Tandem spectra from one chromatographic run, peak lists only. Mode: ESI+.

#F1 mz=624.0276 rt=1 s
# Ion m/z;Height (%)
622.029;100
558.015;4
540.005;12
477.989;6

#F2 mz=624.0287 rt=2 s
# Ion m/z;Height (%)
622.029;100
558.016;4
540.006;11

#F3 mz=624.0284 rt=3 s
# Ion m/z;Height (%)
622.029;100
558.014;4
540.004;12
477.989;5

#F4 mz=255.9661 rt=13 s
# Ion m/z;Height (%)
198.982;12
191.975;17
179.981;12
174.969;10
173.968;19
163.073;10
158.935;13
155.973;10
154.890;12
150.971;21
149.962;17
132.959;100
131.949;10
129.983;10
114.945;21
111.987;11
98.974;20
90.863;14

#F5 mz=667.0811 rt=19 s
# Ion m/z;Height (%)
624.037;4
623.028;19
622.027;100
558.010;4
539.999;11

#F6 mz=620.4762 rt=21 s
# Ion m/z;Height (%)
558.013;37
541.008;10
540.005;100
477.989;41
475.993;28
457.984;8
455.986;24
415.973;15
413.978;16
395.964;7
393.972;19
373.961;7
351.958;8
333.950;7
331.956;14
289.943;9
287.948;6
269.939;8

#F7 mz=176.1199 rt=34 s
# Ion m/z;Height (%)
159.085;6
150.092;5
149.100;6
148.085;7
147.091;5
145.089;8
142.066;8
132.062;16
131.059;100
119.063;8
104.049;6

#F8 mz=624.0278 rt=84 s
# Ion m/z;Height (%)
622.029;100
558.014;4
540.006;12
477.989;6

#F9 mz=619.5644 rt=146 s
# Ion m/z;Height (%)
558.016;37
541.003;11
540.005;100
477.988;37
475.996;19
457.984;9
455.986;19
415.973;15
413.975;13
411.981;6
393.971;24
353.959;9
352.944;6
351.962;8
331.958;6
291.934;6
289.943;8
250.913;6

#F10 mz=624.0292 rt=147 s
# Ion m/z;Height (%)
622.029;100
558.017;4
540.005;11
477.990;5

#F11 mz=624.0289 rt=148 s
# Ion m/z;Height (%)
622.029;100
558.016;5
540.006;11
477.987;4

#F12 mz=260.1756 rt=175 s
# Ion m/z;Height (%)
260.178;16
245.151;7
244.147;34
243.149;100
241.085;5
216.162;9
215.158;34
192.244;5
187.120;5
171.094;9
158.084;7
146.087;8
145.076;18
133.075;9
132.068;23
131.062;8
98.973;7
70.957;5

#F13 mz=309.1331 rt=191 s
# Ion m/z;Height (%)
307.117;11
294.111;30
292.142;11
291.117;14
290.147;11
263.130;11
237.110;19
236.108;100
235.100;12
221.077;20
212.096;20
211.096;10
197.138;12
191.979;11
185.080;10
176.057;10
149.132;11
107.045;14

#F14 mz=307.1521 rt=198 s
# Ion m/z;Height (%)
307.156;100
291.163;8
290.133;13
289.148;27
272.124;10
261.144;8
248.102;21
247.100;13
238.087;8
236.109;10
235.097;14
234.089;12
222.094;8
211.104;9
205.064;8
175.114;9
127.070;8
47.970;8

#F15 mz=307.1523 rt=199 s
# Ion m/z;Height (%)
307.156;100
305.138;7
291.116;7
290.129;15
289.147;13
273.162;7
273.139;8
263.140;7
260.116;9
248.108;20
236.110;8
235.099;7
228.899;7
227.163;9
184.088;8
167.066;13
145.965;9
97.085;10

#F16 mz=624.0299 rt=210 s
# Ion m/z;Height (%)
622.030;100
540.006;12
477.987;5

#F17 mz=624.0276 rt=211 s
# Ion m/z;Height (%)
622.029;100
558.014;5
540.006;12
477.991;5

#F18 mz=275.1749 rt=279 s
# Ion m/z;Height (%)
263.241;12
262.984;6
262.239;100
254.989;9
246.152;8
235.181;8
233.192;7
232.187;7
231.186;36
203.093;6
186.995;6
177.006;7
157.050;9
149.060;8
120.064;6
119.061;43
104.992;11
98.974;7

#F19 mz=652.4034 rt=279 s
# Ion m/z;Height (%)
624.024;8
623.027;24
622.029;100
558.003;5
545.745;5
540.012;16
533.742;5
495.993;5
494.784;5
450.836;5
444.810;5
433.861;5
394.978;6
387.928;5
296.258;5
269.993;5
266.898;5
126.974;5

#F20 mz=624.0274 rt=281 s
# Ion m/z;Height (%)
622.029;100
540.006;13
477.990;5

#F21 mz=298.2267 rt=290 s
# Ion m/z;Height (%)
298.229;100
282.947;7
279.150;9
256.967;10
233.094;7
220.122;7
216.078;10
215.158;15
211.001;8
208.988;11
200.987;9
187.117;7
161.111;9
147.077;8
146.087;11
145.084;8
132.068;29
119.061;11

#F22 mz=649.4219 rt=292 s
# Ion m/z;Height (%)
623.033;16
622.027;100
603.319;9
541.026;10
525.967;13
525.821;10
511.798;10
507.838;10
489.966;10
476.021;11
455.985;9
392.000;10
391.969;12
335.887;10
265.960;9
263.017;10
237.118;10
192.131;12

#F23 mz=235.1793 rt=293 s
# Ion m/z;Height (%)
233.203;56
233.160;18
217.164;100
209.094;29
208.084;33
207.081;40
205.142;19
187.044;30
158.998;35
155.086;30
147.048;35
133.078;37
131.080;44
123.079;29
118.048;23
111.045;39
107.087;28

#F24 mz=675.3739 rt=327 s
# Ion m/z;Height (%)
608.914;19
506.305;21
505.288;53
489.280;23
488.293;29
487.280;68
427.021;19
415.236;23
338.977;20
261.164;26
244.198;19
244.157;49
243.152;100
227.135;26
189.110;24
143.089;21
133.082;21
97.101;19

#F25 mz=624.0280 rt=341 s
# Ion m/z;Height (%)
622.029;100
558.011;5
540.005;13
477.992;5
475.995;5

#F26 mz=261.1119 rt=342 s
# Ion m/z;Height (%)
261.115;100
259.126;8
234.097;8
229.134;8
222.082;6
218.158;9
191.247;7
169.041;7
165.127;9
157.078;9
147.113;7
143.063;19
143.015;7
142.946;10
130.040;7
123.074;7
116.983;7
98.980;9

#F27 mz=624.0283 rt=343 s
# Ion m/z;Height (%)
622.029;100
540.007;13

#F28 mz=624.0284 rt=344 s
# Ion m/z;Height (%)
622.029;100
558.021;5
540.006;12

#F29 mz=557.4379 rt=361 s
# Ion m/z;Height (%)
488.946;11
390.974;11
354.270;13
342.976;12
326.953;14
324.920;11
317.245;12
316.242;100
302.006;15
299.210;23
281.908;14
266.827;14
242.209;19
240.847;13
228.995;13
210.184;11
131.003;11
103.075;15

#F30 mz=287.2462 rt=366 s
# Ion m/z;Height (%)
287.249;100
275.336;2
268.251;3
251.079;3
229.170;3
211.114;3
209.240;3
199.154;2
187.093;3
173.911;2
171.100;4
161.109;3
155.083;3
146.082;3
145.077;11
133.076;3
132.068;13
119.067;3

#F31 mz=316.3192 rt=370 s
# Ion m/z;Height (%)
316.322;100
299.316;8
298.313;17
272.287;19
267.194;8
256.267;9
251.192;11
224.888;11
209.957;9
209.192;14
163.137;8
155.897;9
153.126;10
149.056;15
145.083;11
132.070;9
106.089;12
102.089;11

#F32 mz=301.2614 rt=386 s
# Ion m/z;Height (%)
301.264;100
299.247;6
244.947;5
212.239;5
208.983;5
203.178;8
164.846;5
153.131;5
146.084;6
145.075;20
137.135;5
135.880;5
133.080;6
132.091;5
132.069;14
119.057;11
113.063;5
95.082;5

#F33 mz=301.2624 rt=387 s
# Ion m/z;Height (%)
301.265;100
243.205;3
230.137;3
229.113;3
212.238;5
208.994;3
201.135;3
193.960;3
179.103;3
159.116;3
153.089;3
146.100;3
145.078;20
132.069;15
123.941;3
119.059;3
113.064;6
97.062;3

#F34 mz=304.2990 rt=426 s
# Ion m/z;Height (%)
304.303;38
269.000;56
262.983;27
254.985;44
235.181;19
211.111;24
186.996;59
177.007;27
175.988;22
172.982;21
158.997;29
157.976;41
155.047;26
122.097;30
121.965;22
119.061;100
104.993;57
98.976;61

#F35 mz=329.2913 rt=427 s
# Ion m/z;Height (%)
329.295;100
326.878;6
287.687;5
283.168;5
271.076;6
240.272;5
240.264;11
184.892;6
173.138;5
149.090;5
146.086;6
133.076;5
132.070;13
119.064;5
98.976;6
94.069;5
91.055;6
74.090;5

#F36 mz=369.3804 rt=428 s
# Ion m/z;Height (%)
326.337;5
325.329;17
324.326;100
307.201;6
280.301;5
279.080;5
271.220;6
260.845;5
252.926;4
231.143;4
210.251;5
209.117;4
205.051;5
187.126;5
157.096;6
134.998;5
133.103;5
132.070;6

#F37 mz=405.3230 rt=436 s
# Ion m/z;Height (%)
405.328;100
389.242;14
385.294;20
384.155;14
338.272;17
337.325;15
281.199;14
273.146;15
270.203;20
269.204;44
186.118;20
184.907;23
173.117;16
133.071;16
132.096;14
132.068;34
131.062;31
77.968;15

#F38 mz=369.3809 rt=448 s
# Ion m/z;Height (%)
369.384;20
360.129;10
327.190;11
326.330;12
325.375;9
325.338;18
324.330;100
321.154;11
279.070;8
240.992;10
229.917;9
182.968;10
173.107;10
155.180;11
133.108;13
132.071;17
104.992;8
58.949;8

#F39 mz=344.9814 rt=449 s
# Ion m/z;Height (%)
343.311;100
334.751;14
325.333;11
318.267;10
310.024;8
277.280;15
263.021;8
246.116;10
244.161;13
243.894;10
201.115;8
199.084;8
159.089;8
153.092;9
146.080;10
145.074;15
133.078;8
104.987;10

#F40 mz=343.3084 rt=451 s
# Ion m/z;Height (%)
343.312;100
341.259;7
302.255;6
293.146;6
272.952;6
201.143;7
180.986;5
162.123;5
157.091;6
145.075;5
133.076;6
132.067;6
131.056;7
123.077;7
119.066;7
105.035;8
104.992;11
77.098;6

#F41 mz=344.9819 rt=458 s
# Ion m/z;Height (%)
343.309;100
330.313;9
299.141;9
246.138;9
234.091;7
229.146;9
222.910;7
208.123;10
184.905;11
183.097;9
169.122;8
166.969;8
147.087;9
146.083;10
145.082;10
133.103;14
105.033;14
104.995;13

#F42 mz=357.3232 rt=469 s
# Ion m/z;Height (%)
357.328;100
355.311;4
355.281;4
338.344;5
302.227;4
275.174;4
260.133;4
218.952;5
208.112;5
189.166;6
171.085;4
160.099;7
159.096;11
154.129;5
146.077;6
145.085;4
107.087;7
97.068;6

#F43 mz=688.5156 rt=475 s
# Ion m/z;Height (%)
688.518;23
686.648;19
686.434;61
685.568;15
685.435;100
671.480;17
502.173;14
481.195;16
364.239;15
322.936;14
285.156;15
279.027;14
269.000;33
257.253;17
223.153;20
186.991;15
169.195;20
133.089;28

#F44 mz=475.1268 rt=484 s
# Ion m/z;Height (%)
473.348;100
394.114;10
391.155;8
355.128;8
322.749;10
314.127;8
313.137;10
313.110;11
312.118;10
311.126;51
276.228;11
238.923;10
219.945;9
186.993;8
184.880;9
172.975;11
142.943;14
124.986;10

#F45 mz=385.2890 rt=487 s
# Ion m/z;Height (%)
385.294;100
369.123;19
339.227;12
325.323;13
325.069;13
296.229;12
282.289;12
279.078;11
269.005;16
197.125;13
184.902;12
182.058;13
179.145;11
165.094;12
165.071;12
137.132;13
136.921;14
133.092;15

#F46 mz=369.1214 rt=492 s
# Ion m/z;Height (%)
342.770;35
325.333;44
324.328;100
287.974;36
283.266;53
271.162;39
255.126;35
255.081;33
244.052;36
243.061;44
238.124;45
237.107;38
220.973;35
179.088;41
165.074;34
145.073;73
121.064;47
119.914;39

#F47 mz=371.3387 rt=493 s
# Ion m/z;Height (%)
371.343;100
325.344;9
324.982;5
324.326;19
296.917;6
279.972;5
244.068;5
230.174;6
199.115;5
184.892;5
180.096;5
169.019;6
146.083;5
133.016;5
132.073;6
129.990;9
128.929;6
49.955;6

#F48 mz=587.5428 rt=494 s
# Ion m/z;Height (%)
587.549;100
513.452;13
478.890;13
462.963;14
460.963;13
431.096;15
396.942;13
366.836;15
357.015;13
344.982;29
343.224;20
343.139;16
244.969;13
240.959;15
226.200;12
123.994;14
104.988;13
81.894;15

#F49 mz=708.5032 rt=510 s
# Ion m/z;Height (%)
665.456;11
664.452;39
663.455;74
609.391;22
608.404;28
607.389;94
552.334;39
551.331;100
496.276;26
495.269;62
440.225;12
439.210;28
416.893;9
406.793;8
383.151;9
228.984;14
217.044;8
186.998;12

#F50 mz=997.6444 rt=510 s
# Ion m/z;Height (%)
824.837;8
763.531;8
479.257;8
374.963;7
365.079;9
353.000;8
337.209;19
336.218;16
335.213;100
334.909;12
332.943;8
269.995;7
266.938;8
254.979;7
228.988;14
186.997;12
172.978;7
149.922;8

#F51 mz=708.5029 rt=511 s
# Ion m/z;Height (%)
665.451;17
664.454;40
663.454;79
609.410;10
608.394;41
607.390;65
607.276;9
552.331;44
551.329;87
497.268;11
496.275;26
495.267;100
440.200;10
439.209;19
304.970;8
268.997;8
228.988;14
104.991;9

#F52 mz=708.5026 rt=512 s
# Ion m/z;Height (%)
664.458;32
663.451;44
609.389;10
608.478;7
608.394;35
607.391;49
554.332;7
553.329;12
552.330;28
551.330;73
496.270;23
495.264;100
440.202;7
439.207;26
383.146;7
380.961;9
228.990;8
104.992;8

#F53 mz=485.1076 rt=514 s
# Ion m/z;Height (%)
302.061;42
301.063;98
300.057;40
284.068;62
283.262;65
283.178;40
283.058;65
282.061;75
274.970;45
227.199;53
227.040;100
225.055;51
224.080;42
210.032;64
207.038;66
133.092;38
109.098;43
104.993;39

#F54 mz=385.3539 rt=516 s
# Ion m/z;Height (%)
385.359;100
383.337;13
370.124;11
369.132;6
354.705;7
306.188;7
299.258;6
296.329;16
281.201;7
262.860;7
215.132;8
212.916;8
185.896;7
184.892;6
173.096;6
145.078;7
119.005;6
91.053;6

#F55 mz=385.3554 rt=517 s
# Ion m/z;Height (%)
385.357;100
383.204;5
370.119;6
369.133;9
305.159;7
297.338;5
296.331;10
261.077;7
256.123;6
222.964;6
220.975;5
207.209;6
205.193;5
184.889;10
165.066;6
145.078;7
140.971;6
127.062;6

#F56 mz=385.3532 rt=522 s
# Ion m/z;Height (%)
383.349;71
370.122;68
323.228;71
307.229;71
296.355;71
296.329;100
275.141;81
261.054;85
244.954;74
226.137;97
225.112;71
222.970;88
198.232;66
181.112;72
152.065;65
132.066;63
128.949;72
101.138;100

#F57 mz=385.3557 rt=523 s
# Ion m/z;Height (%)
385.359;100
383.336;7
376.731;8
375.023;6
370.126;14
369.063;7
363.035;8
343.134;7
296.330;9
292.077;7
274.149;7
257.187;8
254.278;6
243.059;7
184.892;10
165.063;8
144.936;8
132.066;8

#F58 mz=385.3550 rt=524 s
# Ion m/z;Height (%)
385.357;100
370.135;11
369.138;19
363.029;13
347.202;16
324.334;12
301.149;11
300.918;12
296.335;20
279.084;12
219.005;14
199.129;15
176.147;15
165.074;13
132.065;11
114.091;12
107.054;11
62.050;12

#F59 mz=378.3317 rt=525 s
# Ion m/z;Height (%)
376.303;72
374.762;58
372.659;53
369.075;61
357.042;82
339.175;47
319.190;67
293.995;39
239.080;84
233.115;56
228.990;89
225.020;72
212.000;93
189.010;46
136.890;56
129.992;40
105.006;100
48.926;68

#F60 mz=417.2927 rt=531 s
# Ion m/z;Height (%)
417.298;100
392.458;7
359.201;9
287.299;8
272.201;7
269.002;16
259.092;7
256.060;9
248.859;7
219.235;8
200.864;10
188.005;8
186.995;9
185.890;7
184.977;6
184.894;7
163.094;7
104.994;11

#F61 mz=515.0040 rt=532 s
# Ion m/z;Height (%)
513.429;12
491.205;11
486.694;10
444.384;15
442.412;10
376.326;18
307.881;10
292.901;10
287.191;11
269.001;34
224.135;12
188.007;13
186.999;100
184.888;20
172.979;10
121.099;10
104.992;30
96.984;10

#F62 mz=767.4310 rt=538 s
# Ion m/z;Height (%)
688.468;10
687.480;10
686.448;44
685.436;100
532.110;10
513.276;11
503.136;13
475.012;12
372.156;11
336.989;10
269.006;12
259.172;11
254.987;19
247.003;10
228.987;11
187.003;12
184.891;10
102.080;14

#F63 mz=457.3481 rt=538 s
# Ion m/z;Height (%)
457.350;100
411.163;7
376.338;9
373.273;6
349.239;7
293.998;6
286.050;7
271.155;8
210.119;6
209.117;8
188.003;6
187.000;11
184.891;6
151.977;9
146.962;8
130.924;9
121.060;6
104.991;7

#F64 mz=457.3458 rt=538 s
# Ion m/z;Height (%)
457.351;100
455.436;4
441.989;4
419.132;5
373.264;4
333.279;4
313.887;4
268.995;5
240.175;4
208.947;3
199.084;4
165.093;6
129.988;14
128.957;5
117.074;5
115.107;4
104.993;9
92.056;4

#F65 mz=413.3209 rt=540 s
# Ion m/z;Height (%)
413.323;100
402.005;5
373.081;5
371.159;5
369.123;6
368.162;5
358.252;5
310.346;6
310.310;9
266.895;5
259.242;5
202.106;7
166.076;5
147.087;7
128.956;6
122.066;6
121.064;6
104.996;7

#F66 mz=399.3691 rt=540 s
# Ion m/z;Height (%)
399.375;100
397.362;9
397.231;7
396.898;8
366.729;7
352.435;8
335.752;6
334.704;7
319.258;7
317.218;8
315.195;7
276.886;6
232.866;9
230.089;6
187.003;6
151.972;9
128.045;6
87.949;7

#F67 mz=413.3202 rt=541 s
# Ion m/z;Height (%)
413.320;100
411.324;15
378.300;10
371.161;10
310.313;12
305.051;11
263.986;10
263.002;14
249.959;9
242.183;11
186.892;10
184.892;16
169.005;11
165.089;15
160.124;14
141.167;11
123.085;9
91.052;11

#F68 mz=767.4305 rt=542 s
# Ion m/z;Height (%)
720.898;10
687.437;11
686.429;28
685.430;100
580.218;8
567.168;11
430.909;9
393.003;13
389.289;8
308.887;9
266.895;11
262.141;10
230.838;8
228.988;14
186.996;20
184.891;9
172.981;9
104.998;11

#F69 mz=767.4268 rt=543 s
# Ion m/z;Height (%)
765.387;7
687.419;7
686.435;41
685.433;100
541.263;8
501.839;7
453.179;8
451.965;7
404.969;12
371.964;7
291.887;8
266.909;8
233.176;9
188.117;11
184.896;9
171.106;8
129.990;8
102.122;7

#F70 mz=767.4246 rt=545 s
# Ion m/z;Height (%)
729.219;10
694.441;11
687.448;31
686.705;9
686.437;76
685.835;11
685.438;100
448.897;10
405.153;10
371.151;10
363.844;9
313.010;9
254.985;11
228.984;14
186.992;16
175.135;11
129.990;14
102.126;9

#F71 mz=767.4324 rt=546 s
# Ion m/z;Height (%)
765.349;15
764.629;11
687.444;22
686.443;68
685.437;100
683.412;12
624.346;12
535.791;11
523.731;12
453.169;13
447.756;11
434.986;11
393.002;14
284.918;11
269.019;13
228.984;12
103.128;12
102.127;14

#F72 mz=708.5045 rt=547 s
# Ion m/z;Height (%)
665.458;9
664.455;37
663.453;72
609.399;11
608.396;37
607.391;80
553.333;5
552.334;32
551.330;100
497.277;7
496.271;28
495.268;76
440.210;9
439.204;17
383.142;4

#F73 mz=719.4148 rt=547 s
# Ion m/z;Height (%)
719.424;100
716.453;7
663.475;4
475.086;5
441.224;4
392.992;6
355.282;5
331.203;4
307.132;5
286.178;5
284.918;4
270.910;4
269.001;7
229.014;7
228.988;24
197.231;5
165.127;4
159.077;7

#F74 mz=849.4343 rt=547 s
# Ion m/z;Height (%)
709.996;15
687.442;18
686.443;28
685.437;100
570.792;13
522.899;13
455.884;13
417.973;13
392.975;13
344.998;14
297.143;12
294.002;12
280.971;12
270.974;13
254.989;35
189.120;14
186.993;18
185.129;13

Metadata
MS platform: impact
Preparation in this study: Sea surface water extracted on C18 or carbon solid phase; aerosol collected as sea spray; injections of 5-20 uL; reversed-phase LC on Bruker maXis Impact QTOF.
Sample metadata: material: sea surface water; method: injection 20 uL; extract: carbon solid-phase filter
Dataset: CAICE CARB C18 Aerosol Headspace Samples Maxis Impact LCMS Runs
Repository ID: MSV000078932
